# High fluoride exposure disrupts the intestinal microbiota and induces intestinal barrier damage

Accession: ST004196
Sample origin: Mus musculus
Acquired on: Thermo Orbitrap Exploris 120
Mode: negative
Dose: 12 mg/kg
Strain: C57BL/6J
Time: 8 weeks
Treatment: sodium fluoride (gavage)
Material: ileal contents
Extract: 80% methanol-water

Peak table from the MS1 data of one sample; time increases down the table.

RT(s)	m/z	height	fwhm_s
358	160.8419	3.9e5	16
358	579.3894	1.3e6	4
358	402.2409	6.9e5	3
358	490.1893	6.9e5	2
358	346.2378	9.5e5	2
358	434.2518	3.5e5	3
358	450.2675	7.7e5	3
358	419.2906	5.3e5	2
359	583.4166	4.8e5	8
359	116.9314	6.8e5	1
359	339.2531	6.2e5	2
360	98.9390	3.0e6	4
360	442.2953	1.7e6	3
360	348.2534	9.2e5	2
360	542.2207	5.2e5	3
360	469.2006	4.0e5	2
360	577.3736	2.4e6	2
360	369.2750	1.6e6	2
360	519.1450	7.5e5	7
360	557.1507	2.5e6	4
360	194.9055	8.4e5	7
360	521.1419	7.7e5	6
360	192.9284	5.9e5	29
360	397.2042	5.1e5	3
360	677.2985	4.7e5	2
360	355.1572	3.4e5	6
360	366.1132	3.4e5	2
360	393.2767	1.2e6	3
360	555.3435	7.3e5	2
360	455.2298	5.3e5	3
360	441.3008	3.9e5	2
361	582.4133	1.5e6	9
361	408.3110	4.4e5	3
361	490.2955	2.5e6	2
361	428.2798	1.9e6	2
361	653.5100	1.0e6	28
361	522.1355	8.5e5	6
361	528.2054	7.2e5	2
361	417.2849	5.5e5	2
361	310.2382	5.5e5	3
361	590.2206	4.4e5	2
361	621.3639	4.4e5	2
361	520.1387	2.7e6	7
361	443.1572	5.5e5	3
361	441.2842	5.4e5	3
361	402.2674	4.6e5	3
361	313.2378	3.5e5	4
362	395.1522	2.5e6	3
362	299.0949	8.9e5	2
362	590.4916	6.5e5	18
362	100.9290	5.6e5	7
362	747.5645	4.4e5	56
362	207.8364	8.3e5	7
362	462.2276	6.6e5	2
362	505.3007	7.3e5	3
362	672.4501	5.1e5	17
362	436.0656	4.2e5	2
363	317.2115	1.4e6	2
363	537.3271	7.1e5	3
363	472.0424	5.3e5	2
363	430.0893	7.5e5	4
363	456.0688	3.5e5	3
363	388.1468	8.9e5	5
363	205.8393	8.2e5	8
363	486.2855	6.2e5	21
363	467.2970	1.7e6	2
363	566.2205	6.7e5	2
363	693.2935	5.4e5	2
364	504.2051	1.2e6	2
364	341.2113	6.1e5	2
364	609.3632	5.2e5	2
364	384.2535	2.4e6	2
364	478.2709	1.3e6	2
364	560.2314	9.0e5	2
364	401.0904	7.0e5	2
364	337.1422	6.9e5	2
364	323.1709	6.5e5	3
364	250.1443	6.5e5	2
364	885.5977	4.5e5	1
364	299.2586	4.3e5	3
364	420.2304	3.8e5	2
365	409.3062	1.6e6	2
365	510.2831	9.5e5	3
365	484.1795	6.8e5	2
365	509.2320	6.1e5	2
365	588.2261	5.5e5	2
365	416.2567	4.8e5	2
365	235.8196	4.5e5	11
365	541.1213	3.5e5	2
365	480.2051	2.6e6	2
365	390.1436	3.5e5	6
365	543.1186	3.4e5	2
365	295.2273	2.2e6	2
365	398.1757	3.8e5	7
366	234.8194	1.6e6	26
366	236.8166	5.7e5	11
366	100.9295	4.6e5	8
366	249.1491	3.4e5	3
366	199.8507	5.0e5	21
366	319.2272	4.0e5	2
367	416.2797	6.9e5	2
367	406.2509	5.1e5	2
367	395.2906	1.8e6	2
367	392.2796	5.9e5	2
367	495.2157	5.1e5	2
367	577.3733	5.8e5	4
367	100.9298	4.7e5	3
367	521.0953	4.0e5	2
368	460.1788	1.2e6	2
368	396.2303	6.2e5	2
368	523.0920	3.8e5	2
368	429.2854	3.8e5	3
369	568.3610	1.5e6	5
369	477.2810	1.3e6	29
369	428.2832	5.1e5	3
369	463.2939	4.7e5	2
369	116.9312	4.5e5	2
369	345.2425	3.5e5	2
369	157.8625	3.4e5	19
369	372.2302	2.0e6	2
369	432.2569	7.9e5	2
369	404.2409	6.7e5	2
369	583.4565	6.1e5	2
369	455.1526	4.7e5	2
369	399.2491	4.6e5	3
369	497.0951	1.1e6	3
370	600.5164	7.4e5	26
370	372.2530	3.6e5	4
370	508.1823	6.3e5	2
370	269.2117	5.0e5	3
370	408.2568	1.3e6	2
370	342.2640	9.7e5	2
370	442.1895	3.9e5	2
371	398.2693	6.9e5	2
371	100.9290	4.4e5	6
371	375.1260	6.1e5	2
371	440.2101	5.9e5	2
372	422.1995	1.4e6	2
372	385.2698	7.2e5	3
372	788.5853	6.2e5	2
372	443.2463	5.7e5	13
372	522.1245	3.7e5	3
372	479.3371	4.5e5	3
372	557.4563	4.2e5	12
372	580.2338	2.8e6	4
372	548.2960	1.1e6	4
373	468.3112	1.0e6	2
373	489.2520	4.5e5	11
373	607.3841	1.3e6	3
373	400.2848	9.1e5	2
373	439.2513	6.4e5	12
373	100.9291	5.0e5	4
373	626.2389	4.6e5	3
373	325.1105	3.5e5	4
373	500.2106	3.5e5	2
373	576.2026	1.3e6	28
373	592.4913	3.7e5	14
374	406.2954	6.8e5	2
374	506.2209	3.3e5	2
374	295.2272	1.6e6	3
374	376.2850	1.4e6	2
374	474.1948	6.1e5	2
375	374.2692	1.4e6	2
375	476.2107	6.6e5	2
375	395.1524	3.5e5	3
375	577.2052	5.1e5	21
375	395.1885	1.3e6	6
375	696.4503	4.3e5	6
375	633.4357	3.5e5	7
376	614.4914	8.3e5	6
376	536.3710	5.0e5	12
376	100.9294	4.3e5	4
376	386.2458	1.2e6	2
376	418.2953	7.5e5	2
376	624.5202	5.8e5	6
376	413.2650	4.0e5	3
377	450.1944	2.6e6	2
377	100.9287	5.3e5	3
377	570.3669	5.2e5	6
377	153.8683	2.5e6	20
377	155.8653	1.7e6	19
377	595.3839	6.7e5	4
378	368.2797	2.5e6	3
378	640.2912	1.4e6	6
378	468.2050	1.2e6	3
378	668.2862	7.8e5	6
378	100.9292	5.5e5	4
378	558.3325	8.8e5	5
378	651.3727	3.5e5	5
378	362.2690	1.1e6	2
378	271.2273	6.2e5	2
378	636.3483	5.0e5	6
378	351.1259	6.4e5	3
378	356.2796	5.6e5	3
379	462.1940	3.9e5	2
379	397.1681	3.8e5	3
379	459.3106	3.6e5	3
379	548.2099	1.8e6	2
379	433.2044	7.3e5	4
379	484.2613	7.2e5	2
